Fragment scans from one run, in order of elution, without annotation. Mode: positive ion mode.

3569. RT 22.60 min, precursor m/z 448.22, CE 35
132.05:100 146.92:10 151.94:10 200.74:6 219.05:5 245.18:10 246.25:15 248.08:9 259.29:3 262.02:4 296.98:12 313.99:4 316.10:17 317.06:32 318.15:8 328.94:9 332.17:9 333.26:15 333.91:7 336.14:8 343.96:3 358.12:4 368.29:6 374.11:7 385.32:8 394.47:6 395.16:7 401.64:7 402.79:10 403.79:18 406.15:13 406.94:4 412.23:4 424.64:8 429.97:61 438.68:9

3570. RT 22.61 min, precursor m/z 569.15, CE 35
195.95:31 275.92:3 294.39:1 299.27:3 302.15:2 326.73:9 327.72:2 357.33:9 357.97:100 365.32:3 366.04:2 383.94:5 394.98:1 406.94:10 416.82:2 437.64:22 440.30:2 457.01:3 464.16:2 472.42:2 479.72:4 481.61:2 488.30:43 488.97:21 508.68:3 522.17:2 522.89:5 525.25:3 540.60:2 552.18:7

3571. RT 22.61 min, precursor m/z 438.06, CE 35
132.09:10 177.96:15 219.00:9 226.16:17 227.07:10 231.79:17 249.02:14 266.52:10 273.08:18 275.89:14 276.81:11 278.54:15 288.18:9 290.94:17 297.39:9 305.88:46 306.49:14 308.39:9 309.06:14 320.13:20 326.15:17 357.90:37 362.92:9 373.74:55 378.14:26 380.35:24 391.68:28 392.29:35 393.10:8 393.84:15 405.40:15 407.81:19 417.94:15 419.13:57 420.20:100 428.46:20

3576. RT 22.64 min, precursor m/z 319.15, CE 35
131.99:100 178.97:1 187.99:3 273.05:2 275.22:2 277.92:1 287.48:2 301.08:7

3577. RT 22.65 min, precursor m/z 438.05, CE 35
196.12:4 203.08:16 219.27:13 226.85:8 232.13:9 249.10:7 260.68:11 262.48:7 275.96:32 278.96:7 291.12:6 292.38:5 301.78:5 306.41:4 307.19:15 308.83:9 310.34:4 323.20:9 331.96:5 339.12:12 348.12:27 353.85:5 356.59:16 358.00:38 373.97:6 377.99:11 385.71:16 390.13:5 392.04:100 393.76:70 395.08:11 406.07:21 407.81:16 418.73:49 419.84:63 435.41:19

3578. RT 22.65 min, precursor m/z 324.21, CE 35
129.98:1 131.98:2 211.99:3 268.13:100 305.98:1

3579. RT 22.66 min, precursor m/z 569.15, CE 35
196.02:8 275.69:7 310.19:2 326.72:2 357.87:100 377.26:1 389.07:2 393.24:1 396.12:2 402.04:1 406.53:10 419.70:4 437.65:14 438.36:1 440.45:1 454.26:1 488.10:23 488.73:52 505.40:7 510.64:2 523.03:4 550.22:3 551.16:7

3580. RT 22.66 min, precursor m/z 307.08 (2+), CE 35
115.82:1 129.90:100 130.96:5 131.88:2 161.94:2 179.03:8 219.32:1 231.07:2 233.10:3 242.64:35 243.62:1 246.35:1 260.44:3 261.45:2 269.66:39 270.53:2 275.61:58 276.60:6 288.96:5 290.15:2 298.63:98 299.75:6 355.07:97 356.09:12 357.19:4 380.98:6 382.09:2 409.09:13 410.19:3 466.25:2 467.19:1 484.11:59 485.11:12 486.09:2 538.16:16 539.07:3

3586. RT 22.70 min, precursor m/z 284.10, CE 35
151.87:100 266.02:1

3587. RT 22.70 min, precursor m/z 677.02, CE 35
325.92:9 361.19:10 426.35:16 428.43:16 492.21:17 494.97:5 495.99:18 502.97:14 512.25:13 514.73:25 522.80:16 529.03:8 548.20:21 557.05:9 571.83:43 573.18:36 578.01:8 579.23:13 599.26:26 602.03:5 641.41:9 657.75:100 659.25:20

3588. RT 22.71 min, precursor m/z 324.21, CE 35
131.99:2 212.00:3 268.14:100

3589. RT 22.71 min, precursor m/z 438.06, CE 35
204.20:31 220.85:13 224.85:14 227.96:24 252.89:30 271.21:20 273.23:18 290.89:12 305.18:26 307.48:29 309.24:46 310.22:14 322.13:22 332.17:14 339.83:24 344.25:22 349.94:22 358.00:63 361.64:16 363.34:16 373.88:89 376.13:47 383.33:39 387.20:67 391.64:88 392.26:62 393.96:100 396.15:26 408.07:20 417.01:58 419.29:98 420.25:82 421.33:58 428.50:16 429.28:23 429.95:49

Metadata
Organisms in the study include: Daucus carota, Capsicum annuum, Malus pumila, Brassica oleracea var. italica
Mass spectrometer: LTQ-FT (Thermo Fisher Scientific)
This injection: tissue: stalk and floret; isolate: KDRI2022_SE62_KP002; organism: Brassica oleracea var. italica
Study: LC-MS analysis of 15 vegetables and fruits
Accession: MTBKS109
